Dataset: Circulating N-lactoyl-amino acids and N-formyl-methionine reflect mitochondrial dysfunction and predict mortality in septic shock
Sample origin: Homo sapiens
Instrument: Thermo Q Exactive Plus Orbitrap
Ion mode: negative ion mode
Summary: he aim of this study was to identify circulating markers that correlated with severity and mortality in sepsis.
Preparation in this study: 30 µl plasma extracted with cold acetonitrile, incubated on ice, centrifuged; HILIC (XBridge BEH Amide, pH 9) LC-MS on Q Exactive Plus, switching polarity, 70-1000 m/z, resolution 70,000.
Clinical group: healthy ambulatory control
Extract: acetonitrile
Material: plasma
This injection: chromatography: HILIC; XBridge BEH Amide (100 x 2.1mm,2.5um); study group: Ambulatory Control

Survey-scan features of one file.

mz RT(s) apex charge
452.279 152 5.3e5 1
145.051 152 3.5e5 -
255.631 152 3.0e5 2
263.044 152 9.2e4 -
227.067 152 9.0e4 -
469.227 152 8.8e4 -
175.985 152 6.4e4 -
187.024 152 5.7e4 -
108.022 152 5.3e4 -
166.039 152 5.3e4 -
97.030 152 5.0e4 -
198.992 152 4.5e4 -
511.255 152 4.3e4 -
175.098 152 3.8e4 -
85.066 152 3.6e4 -
158.028 152 2.8e4 -
139.007 153 3.3e5 1
236.093 153 2.2e5 1
119.050 153 1.9e5 -
295.112 153 1.9e5 2
199.098 153 1.4e5 -
230.103 153 1.3e5 -
213.086 153 1.2e5 -
128.072 153 9.7e4 -
265.108 153 9.0e4 -
106.059 153 8.5e4 -
247.059 153 8.0e4 -
166.984 153 7.8e4 -
159.066 153 7.7e4 -
136.007 153 7.6e4 -
328.162 153 6.6e4 -
499.292 153 6.5e4 -
116.043 153 6.2e4 -
277.156 153 6.1e4 -
184.000 153 5.8e4 -
185.046 153 5.5e4 -
199.007 153 5.5e4 -
166.051 153 4.9e4 -
144.067 153 4.5e4 -
450.263 153 4.3e4 -
